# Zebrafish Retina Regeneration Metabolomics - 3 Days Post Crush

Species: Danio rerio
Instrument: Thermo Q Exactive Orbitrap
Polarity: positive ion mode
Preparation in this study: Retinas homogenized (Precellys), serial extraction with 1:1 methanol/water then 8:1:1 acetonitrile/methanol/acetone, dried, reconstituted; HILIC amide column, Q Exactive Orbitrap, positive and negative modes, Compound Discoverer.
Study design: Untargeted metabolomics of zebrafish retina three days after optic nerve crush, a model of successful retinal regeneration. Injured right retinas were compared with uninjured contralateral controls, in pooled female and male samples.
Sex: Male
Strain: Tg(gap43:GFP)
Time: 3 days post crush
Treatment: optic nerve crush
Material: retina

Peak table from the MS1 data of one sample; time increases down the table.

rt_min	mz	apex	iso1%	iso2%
5.82	179.005	3.3e5	-	-
5.82	285.012	2.5e5	-	-
5.82	149.001	2.4e5	-	-
5.82	145.170	2.4e5	-	-
5.82	206.139	2.1e5	-	-
5.82	522.015	1.8e5	-	-
5.82	815.937	1.8e5	-	-
5.84	678.963	2.4e6	18	18
5.84	204.127	2.1e6	-	-
5.84	205.120	1.9e6	-	-
5.84	746.950	1.9e6	18	-
5.84	578.002	9.0e5	-	-
5.84	724.999	8.9e5	-	-
5.84	431.006	8.9e5	-	-
5.84	307.031	7.1e5	-	-
5.84	143.048	5.4e5	-	-
5.84	204.115	5.4e5	-	-
5.84	149.003	5.0e5	-	-
5.84	736.020	4.6e5	-	-
5.84	537.477	4.2e5	-	-
5.84	269.068	3.6e5	-	-
5.84	189.123	3.5e5	-	-
5.84	225.121	3.3e5	-	-
5.84	167.048	3.2e5	-	-
5.84	241.129	3.0e5	-	-
5.84	211.069	2.4e5	-	-
5.84	827.955	2.3e5	-	-
5.84	775.478	2.3e5	-	-
5.84	178.014	1.9e5	-	-
5.84	208.069	1.7e5	-	-
5.86	251.036	3.4e6	-	-
5.86	108.012	2.9e6	-	-
5.86	610.975	2.8e6	13	20
5.86	295.000	2.5e6	-	-
5.86	442.027	2.3e6	11	10
5.86	85.029	2.2e6	-	-
5.86	510.015	1.4e6	-	-
5.86	127.021	1.3e6	-	-
5.86	204.116	1.2e6	-	-
5.86	441.997	1.1e6	-	-
5.86	420.015	1.1e6	-	-
5.86	589.024	1.1e6	-	-
5.86	69.034	1.1e6	-	-
5.86	657.011	1.0e6	-	-
5.86	198.037	1.0e6	-	-
5.86	825.959	9.0e5	-	-
5.86	70.066	8.7e5	-	-
5.86	757.972	8.7e5	-	-
5.86	204.131	7.8e5	-	-
5.86	180.102	7.7e5	-	-
5.86	127.019	7.2e5	-	-
5.86	204.113	7.0e5	-	-
5.86	156.032	6.9e5	-	-
5.86	273.018	6.7e5	-	-
5.86	218.139	5.8e5	-	-
5.86	893.946	5.1e5	-	-
5.86	639.458	5.0e5	-	-
5.86	176.055	5.0e5	-	-
5.86	123.042	4.4e5	-	-
5.86	804.008	4.4e5	-	-
5.86	601.949	4.0e5	-	-
5.86	628.482	3.4e5	-	-
5.86	296.996	3.3e5	-	-
5.86	150.008	3.3e5	-	-
5.86	253.032	2.8e5	-	-
5.86	101.060	2.8e5	-	-
5.86	780.944	2.7e5	-	-
5.86	134.045	2.7e5	-	-
5.86	365.014	2.5e5	-	-
5.86	488.063	2.5e5	-	-
5.86	160.111	2.2e5	-	-
5.86	523.048	2.0e5	-	-
5.86	713.955	2.0e5	-	-
5.86	662.476	1.8e5	-	-
5.87	167.031	2.6e6	10	-
5.87	145.050	1.9e6	-	-
5.87	182.115	1.7e6	-	-
5.87	162.137	1.0e6	-	-
5.87	420.076	9.0e5	-	-
5.87	273.080	8.4e5	-	-
5.87	398.033	7.9e5	-	-
5.87	102.092	7.0e5	-	-
5.87	645.990	6.3e5	-	-
5.87	375.018	5.7e5	-	-
5.87	673.452	4.1e5	-	-
5.87	454.027	3.4e5	-	-
5.87	588.993	3.3e5	-	-
5.87	701.980	3.1e5	-	-
5.87	138.053	3.0e5	-	-
5.87	713.976	2.9e5	-	-
5.87	157.122	1.5e5	-	-
5.89	284.009	3.6e6	-	-
5.89	209.073	2.5e6	-	-
5.89	162.112	2.3e6	-	-
5.89	294.092	1.1e6	-	-
5.89	341.067	1.1e6	-	-
5.89	100.112	7.1e5	-	-
5.89	296.009	4.9e5	-	-
5.89	353.067	3.5e5	-	-
5.89	351.150	2.8e5	-	-
5.89	160.097	2.6e5	-	-
5.89	285.080	2.3e5	-	-
5.89	152.068	1.5e5	-	-
5.91	184.094	2.5e6	-	-
5.91	148.097	1.2e6	-	-
5.91	203.053	8.2e5	-	-
5.91	160.037	8.0e5	-	-
5.91	136.112	4.6e5	-	-
5.91	419.984	4.4e5	-	-
5.91	351.996	3.4e5	-	-
5.91	136.105	2.3e5	-	-
5.93	138.055	3.3e6	-	-
5.93	245.161	3.1e6	9	-
5.93	152.118	2.4e6	10	-
5.93	130.086	1.9e6	-	-
5.93	229.155	1.8e6	-	-
5.93	79.022	1.6e6	-	-
5.93	278.125	1.3e6	-	-
5.93	247.086	7.5e5	-	-
5.93	217.068	5.7e5	-	-
5.93	270.131	3.4e5	-	-
5.93	307.083	2.1e5	-	-
5.93	89.108	2.1e5	-	-
5.93	333.300	2.1e5	-	-
5.93	216.084	1.6e5	-	-
5.94	176.128	2.4e6	9	-
5.94	144.063	1.5e6	-	-
5.94	157.097	1.3e6	-	-
5.94	200.068	4.1e5	-	-
5.94	244.140	3.3e5	-	-
5.94	198.110	2.8e5	-	-
5.94	174.112	2.0e5	-	-
5.96	154.097	1.3e6	8	-
5.96	247.140	1.6e5	-	-
5.96	302.136	1.5e5	-	-
5.98	109.076	1.4e6	-	-
5.98	367.150	1.1e6	20	-
5.98	230.096	4.6e5	-	-
5.98	165.991	3.0e5	-	-
5.98	411.114	2.9e5	-	-
5.98	171.074	2.5e5	-	-
5.98	172.133	2.1e5	-	-
6.00	227.114	1.3e6	-	-
6.00	389.132	7.6e5	24	-
6.00	196.097	7.4e5	-	-
6.00	252.078	5.3e5	-	-
6.00	249.034	4.8e5	-	-
6.00	260.160	3.2e5	-	-
6.00	268.051	2.9e5	-	-
6.00	122.027	1.9e5	-	-
6.01	265.112	2.8e6	13	5
6.01	261.144	7.7e5	12	-
6.01	175.108	5.5e5	-	-
6.01	128.071	3.1e5	-	-
6.01	283.126	2.9e5	-	-
6.01	197.090	2.1e5	-	-
6.03	122.071	8.9e5	7	-
6.05	263.074	2.4e6	7	-
6.05	272.062	1.8e6	-	-
6.05	266.054	8.3e5	-	-
6.05	303.155	4.2e5	-	-
6.05	110.072	3.7e5	-	-
6.05	144.048	3.4e5	-	-
6.05	152.068	3.0e5	-	-
6.05	279.048	2.8e5	-	-
6.05	112.076	2.7e5	-	-
6.05	340.049	2.5e5	-	-
6.05	182.092	2.0e5	-	-
6.05	288.036	1.8e5	-	-
6.05	224.014	1.7e5	-	-
6.05	419.058	1.5e5	-	-
6.06	335.095	1.5e6	12	-
6.06	351.069	4.5e5	-	-
6.06	229.095	3.7e5	-	-
6.06	352.161	1.8e5	-	-
6.08	154.059	3.1e6	-	-
6.08	167.079	2.8e6	7	-
6.08	109.076	2.2e6	-	-
6.08	187.051	7.2e5	-	-
6.08	259.129	7.1e5	-	-
6.08	166.086	3.2e5	-	-
6.08	253.129	2.1e5	-	-
6.08	230.150	1.5e5	-	-
6.10	221.095	1.5e6	-	-
6.10	226.118	1.4e6	12	-
6.10	90.055	1.1e6	-	-
6.10	144.982	8.9e5	-	-
6.10	201.016	7.4e5	-	-
6.10	304.144	4.9e5	-	-
6.10	146.980	4.9e5	-	-
6.10	269.116	4.0e5	-	-
6.10	220.118	4.0e5	-	-
6.10	247.129	2.9e5	-	-
6.10	267.164	2.2e5	-	-
6.10	267.131	2.1e5	-	-
6.10	406.132	1.6e5	-	-
6.12	241.116	2.6e6	9	-
6.12	110.027	2.0e6	-	-
6.12	219.134	1.4e6	-	-
6.12	153.991	1.2e6	-	-
